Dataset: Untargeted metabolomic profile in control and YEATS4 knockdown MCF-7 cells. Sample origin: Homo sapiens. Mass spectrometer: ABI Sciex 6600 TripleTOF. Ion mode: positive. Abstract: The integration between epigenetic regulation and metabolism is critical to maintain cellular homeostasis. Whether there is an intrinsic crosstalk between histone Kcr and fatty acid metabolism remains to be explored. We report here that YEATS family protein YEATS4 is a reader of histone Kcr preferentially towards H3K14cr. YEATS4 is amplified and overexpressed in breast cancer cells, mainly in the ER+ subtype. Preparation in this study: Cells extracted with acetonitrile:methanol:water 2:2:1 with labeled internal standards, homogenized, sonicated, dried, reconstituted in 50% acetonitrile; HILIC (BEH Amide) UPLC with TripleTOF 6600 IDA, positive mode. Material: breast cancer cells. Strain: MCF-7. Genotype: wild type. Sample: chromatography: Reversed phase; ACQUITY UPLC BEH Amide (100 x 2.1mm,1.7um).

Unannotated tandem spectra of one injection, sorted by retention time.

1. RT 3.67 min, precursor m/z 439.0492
238.002 (100), 439.054 (100), 239.997 (76), 258.008 (23), 74.933 (15), 82.000 (15), 172.009 (15), 210.003 (15), 223.990 (15), 238.996 (15)

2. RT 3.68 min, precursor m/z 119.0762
59.050 (100), 91.059 (75), 104.052 (75), 77.044 (50), 92.060 (50), 117.059 (50), 119.075 (50), 41.038 (25), 103.916 (25), 116.893 (25)

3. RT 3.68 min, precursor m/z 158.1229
158.123 (100), 102.055 (43), 98.099 (24), 58.064 (16), 86.103 (13), 98.981 (13), 84.082 (10), 41.042 (6), 56.050 (6), 67.060 (6)

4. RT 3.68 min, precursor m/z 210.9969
56.966 (100), 100.991 (73), 128.990 (26), 110.975 (5)

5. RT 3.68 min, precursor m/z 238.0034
74.933 (100), 126.058 (35), 59.051 (27), 41.041 (18), 51.074 (18), 81.997 (18), 84.015 (18), 98.976 (18), 120.081 (18), 123.046 (18)

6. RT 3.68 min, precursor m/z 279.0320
149.026 (100), 201.054 (15), 57.071 (9), 74.933 (7), 121.030 (3), 81.997 (3)

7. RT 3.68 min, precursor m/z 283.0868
136.066 (100), 150.059 (21), 100.024 (10), 149.024 (9), 148.067 (7), 140.077 (5), 184.045 (5), 182.037 (4)

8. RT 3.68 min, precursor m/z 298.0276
136.064 (100), 74.932 (93), 98.979 (58), 238.007 (54), 81.998 (49), 191.994 (38), 256.975 (21), 172.010 (16), 190.026 (16), 210.005 (16)

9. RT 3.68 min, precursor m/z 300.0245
239.995 (100), 76.931 (79), 98.979 (79), 193.989 (79), 82.000 (47), 210.007 (47), 89.062 (32), 135.120 (32), 136.064 (32), 174.024 (32)

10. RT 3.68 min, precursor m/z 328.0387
214.957 (100), 237.998 (76), 198.969 (54), 191.990 (38), 70.067 (28), 81.998 (28), 56.963 (19), 72.086 (19), 74.934 (19), 98.989 (19)

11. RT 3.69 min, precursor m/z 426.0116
353.985 (100), 214.965 (40), 237.996 (40), 239.966 (40), 245.920 (40), 321.962 (40), 335.978 (40), 337.978 (40), 51.971 (20), 120.069 (20)

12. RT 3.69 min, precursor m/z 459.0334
459.033 (100), 368.988 (94), 154.046 (36), 278.962 (36), 200.057 (24), 296.965 (24), 334.005 (24), 380.992 (24), 398.986 (24), 400.135 (24)

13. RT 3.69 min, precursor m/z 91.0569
65.037 (100), 91.057 (100), 63.021 (50), 86.982 (50), 41.038 (43), 44.934 (43), 46.025 (43), 48.000 (43), 48.973 (43), 51.986 (43)

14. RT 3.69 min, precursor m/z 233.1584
86.096 (100), 44.052 (13), 74.061 (13), 111.029 (13), 171.063 (13), 43.055 (7), 51.958 (7), 56.047 (7), 86.940 (7), 102.997 (7)

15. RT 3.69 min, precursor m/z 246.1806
85.030 (100)

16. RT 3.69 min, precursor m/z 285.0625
85.030 (100), 60.082 (5)

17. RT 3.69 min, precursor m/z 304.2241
85.030 (100), 60.082 (10), 83.087 (9), 145.052 (8), 125.096 (8), 227.137 (5), 97.105 (4), 103.040 (3)

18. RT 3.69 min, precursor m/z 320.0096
191.996 (100), 74.932 (67), 238.009 (67), 210.003 (29), 81.996 (22), 85.028 (18), 56.966 (13), 72.082 (13), 223.982 (13), 72.962 (9)

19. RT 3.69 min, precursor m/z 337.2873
154.090 (100), 182.085 (100), 81.997 (75), 74.933 (50), 128.904 (50), 136.066 (50), 172.009 (50), 191.992 (50), 219.989 (50), 237.998 (50)

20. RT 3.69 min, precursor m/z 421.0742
332.971 (100), 98.978 (50), 121.968 (50), 181.008 (50), 207.988 (50), 222.015 (50), 227.235 (50), 256.978 (50), 257.968 (50), 259.183 (50)

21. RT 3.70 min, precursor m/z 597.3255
337.278 (100), 519.043 (37), 537.026 (37), 562.300 (37), 155.033 (19), 155.885 (19), 167.210 (19), 176.047 (19), 181.899 (19), 195.991 (19)

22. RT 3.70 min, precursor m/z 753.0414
693.022 (100), 602.970 (58), 663.013 (44), 277.267 (29), 304.180 (29), 407.356 (29), 549.378 (29), 654.055 (29), 177.085 (15), 190.065 (15)

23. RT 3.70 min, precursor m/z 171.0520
56.966 (100), 72.046 (67), 60.058 (33), 62.044 (33), 68.044 (33), 89.077 (33), 109.073 (33), 112.065 (33), 126.827 (33), 40.028 (29)

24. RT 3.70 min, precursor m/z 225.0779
225.075 (100), 153.054 (42), 82.999 (15), 101.010 (9), 82.066 (8), 96.083 (6), 101.954 (5), 124.027 (4), 111.012 (3), 179.065 (3)

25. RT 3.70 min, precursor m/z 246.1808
85.030 (100)

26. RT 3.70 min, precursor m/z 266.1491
85.030 (100)

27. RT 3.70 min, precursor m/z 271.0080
128.990 (100), 152.073 (71), 100.993 (58), 85.029 (54), 176.101 (52), 134.068 (28), 150.057 (24), 56.964 (19), 175.088 (16), 219.083 (16)

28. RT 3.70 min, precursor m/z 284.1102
136.064 (100), 137.073 (23), 71.016 (14), 128.991 (14), 101.024 (9), 119.041 (9), 134.067 (9), 152.075 (9), 175.091 (9), 176.058 (9)

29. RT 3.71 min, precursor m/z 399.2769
316.994 (100), 136.066 (64), 244.971 (51), 226.966 (39), 236.946 (39), 338.991 (39), 340.927 (39), 70.066 (26), 213.129 (26), 238.005 (26)

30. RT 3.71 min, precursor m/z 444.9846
354.938 (100), 312.938 (67), 341.015 (67), 76.091 (33), 237.992 (33), 239.999 (33), 252.208 (33), 256.980 (33), 282.917 (33), 316.999 (33)

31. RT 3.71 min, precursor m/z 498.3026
313.279 (100), 88.042 (23), 155.016 (15), 186.018 (15), 393.247 (15), 69.073 (8), 98.989 (8), 106.062 (8), 123.119 (8), 169.102 (8)

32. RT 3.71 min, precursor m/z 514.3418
313.271 (100), 381.148 (100), 57.992 (50), 106.059 (50), 111.906 (50), 146.860 (50), 163.184 (50), 323.237 (50), 329.212 (50), 377.011 (50)

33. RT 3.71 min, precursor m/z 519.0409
368.974 (100), 459.030 (80), 338.971 (40), 386.998 (40), 429.009 (40), 461.040 (40), 117.975 (20), 164.968 (20), 208.002 (20), 316.936 (20)

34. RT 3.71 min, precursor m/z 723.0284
663.006 (100), 519.270 (67), 602.995 (67), 184.074 (33), 206.834 (33), 224.990 (33), 459.009 (33), 571.042 (33), 572.974 (33), 597.857 (33)

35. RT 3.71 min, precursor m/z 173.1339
86.098 (100), 42.035 (50), 69.073 (39), 44.052 (29), 127.127 (20), 73.030 (16), 71.061 (12), 82.999 (12), 43.057 (4), 59.049 (4)

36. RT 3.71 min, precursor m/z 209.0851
85.974 (100), 115.082 (100), 126.999 (100), 69.070 (50), 82.944 (50), 86.102 (50), 138.104 (50), 160.844 (50), 193.149 (50), 194.162 (50)

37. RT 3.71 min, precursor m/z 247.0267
85.030 (100), 86.035 (39)

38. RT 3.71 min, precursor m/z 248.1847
85.030 (100), 86.034 (65), 87.034 (35), 57.072 (6), 60.081 (4)

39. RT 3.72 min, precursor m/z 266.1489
85.030 (100), 105.038 (5), 60.082 (5)

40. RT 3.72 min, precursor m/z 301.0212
85.029 (100), 210.984 (16), 60.081 (10), 105.035 (10), 136.064 (10), 150.974 (10), 168.986 (10), 182.991 (10), 59.060 (5), 76.931 (5)

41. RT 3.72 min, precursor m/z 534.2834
429.183 (100), 284.176 (60), 72.083 (40), 147.083 (40), 198.967 (40), 385.211 (40), 447.201 (40), 140.115 (20), 143.021 (20), 154.928 (20)

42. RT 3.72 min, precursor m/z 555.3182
313.289 (100), 155.016 (67), 246.187 (67), 358.721 (67), 405.005 (67), 465.035 (67), 78.934 (33), 123.113 (33), 128.155 (33), 150.897 (33)

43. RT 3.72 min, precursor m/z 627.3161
311.252 (100), 367.329 (100), 155.019 (67), 385.294 (67), 504.955 (67), 567.045 (67), 93.073 (33), 101.993 (33), 108.101 (33), 117.073 (33)

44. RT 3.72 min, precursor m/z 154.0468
119.076 (100), 118.068 (74), 91.056 (40), 117.059 (12), 104.054 (6), 65.043 (5), 129.050 (5), 150.086 (5), 42.034 (3), 67.005 (3)

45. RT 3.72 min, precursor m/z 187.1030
56.966 (100), 85.029 (40), 119.078 (27), 88.027 (20), 57.070 (13), 67.055 (13), 71.050 (13), 91.059 (13), 98.975 (13), 100.993 (13)

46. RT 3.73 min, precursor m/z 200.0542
154.046 (100), 119.076 (73), 118.068 (55), 98.978 (20), 91.056 (11)

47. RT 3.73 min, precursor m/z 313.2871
154.048 (100), 118.066 (62), 119.075 (60), 98.981 (21), 91.056 (13), 85.099 (8), 198.987 (8), 54.988 (5), 57.074 (5), 71.087 (5)

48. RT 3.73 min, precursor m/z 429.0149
278.957 (100), 338.976 (79), 347.003 (77), 368.999 (65), 266.958 (59), 256.973 (38), 296.956 (23), 167.081 (15), 241.002 (15), 308.968 (15)

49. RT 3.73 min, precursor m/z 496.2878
311.267 (100), 88.041 (12), 106.050 (9), 155.019 (7), 237.227 (7), 324.261 (7), 173.030 (5), 391.254 (5), 71.086 (4), 97.069 (4)

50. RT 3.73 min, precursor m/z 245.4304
85.031 (100), 112.057 (5), 60.083 (4)

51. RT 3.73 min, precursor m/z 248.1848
85.032 (100), 87.035 (48), 86.034 (40), 57.069 (11)

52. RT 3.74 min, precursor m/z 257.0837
98.978 (100), 154.939 (13), 185.025 (13), 112.923 (10), 87.035 (8), 156.954 (8), 54.987 (5), 59.062 (5), 60.081 (5), 69.069 (5)

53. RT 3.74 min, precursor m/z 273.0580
98.977 (100), 130.999 (46), 150.059 (46), 152.073 (46), 214.006 (46), 47.010 (31), 126.089 (31), 132.985 (31), 219.083 (31), 59.068 (15)

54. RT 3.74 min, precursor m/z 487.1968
112.054 (100), 244.104 (8)

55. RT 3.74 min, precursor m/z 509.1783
266.085 (100), 112.052 (21), 134.034 (14), 244.097 (5)

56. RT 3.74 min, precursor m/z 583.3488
341.317 (100), 155.016 (78), 421.293 (18), 429.338 (15), 317.074 (13), 267.283 (13), 565.331 (10), 266.082 (6), 95.089 (5), 98.988 (5)

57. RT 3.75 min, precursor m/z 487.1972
112.054 (100), 244.101 (7)

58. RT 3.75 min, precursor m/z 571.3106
311.263 (100), 266.082 (21), 237.234 (8), 450.987 (8), 480.997 (8), 134.041 (5), 328.239 (5), 509.244 (5)

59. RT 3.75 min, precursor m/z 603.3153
342.317 (100), 343.342 (100), 155.016 (75), 311.270 (75), 341.325 (75), 361.297 (75), 603.313 (75), 245.225 (50), 287.238 (50), 317.079 (50)

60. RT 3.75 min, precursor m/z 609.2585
609.254 (100), 429.187 (22), 300.205 (13), 132.971 (9), 197.144 (9), 387.065 (9), 396.355 (9), 413.286 (9), 459.030 (9), 465.227 (9)
